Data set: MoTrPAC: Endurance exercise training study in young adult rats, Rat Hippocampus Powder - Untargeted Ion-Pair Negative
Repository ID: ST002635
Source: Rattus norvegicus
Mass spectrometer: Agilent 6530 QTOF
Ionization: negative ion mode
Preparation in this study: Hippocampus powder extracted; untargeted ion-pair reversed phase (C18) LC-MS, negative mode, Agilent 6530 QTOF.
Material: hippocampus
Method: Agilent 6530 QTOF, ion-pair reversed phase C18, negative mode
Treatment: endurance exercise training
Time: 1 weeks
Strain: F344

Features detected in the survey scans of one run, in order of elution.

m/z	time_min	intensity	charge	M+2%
881.502	16.56	1.0e3	-	-
868.063	16.58	1.6e3	-	-
767.517	16.58	1.4e3	-	-
1041.041	16.58	8.8e2	-	-
641.958	16.58	8.7e2	-	-
1083.026	16.60	2.1e3	2	-
496.305	16.60	1.2e3	-	-
848.559	16.60	1.2e3	-	-
748.484	16.61	9.7e2	-	-
900.591	16.63	9.7e2	1	-
685.486	16.66	9.6e2	-	-
1105.470	16.68	4.1e3	-	-
572.311	16.68	1.1e3	-	-
906.554	16.70	8.9e2	-	-
820.564	16.71	2.1e3	-	-
907.535	16.71	1.8e3	-	-
767.517	16.73	2.6e3	-	-
904.543	16.73	1.3e3	-	-
396.147	16.73	1.3e3	-	-
889.515	16.73	8.7e2	-	-
844.589	16.75	2.6e3	-	-
417.322	16.75	2.6e3	1	-
328.197	16.75	9.4e2	-	-
878.511	16.75	9.4e2	-	-
929.561	16.76	1.4e3	-	-
903.588	16.76	8.7e2	-	-
886.576	16.78	1.5e3	-	-
760.576	16.78	1.3e3	-	-
556.981	16.78	1.0e3	-	-
415.325	16.78	9.6e2	-	-
891.535	16.80	1.3e3	1	-
845.590	16.80	1.2e3	-	-
544.281	16.81	1.9e3	-	-
458.331	16.81	1.6e3	1	-
130.944	16.81	9.1e2	-	-
848.570	16.83	1.3e3	-	-
906.546	16.83	1.1e3	-	-
878.522	16.83	9.5e2	-	-
793.538	16.84	2.5e3	-	-
793.582	16.84	1.7e3	-	-
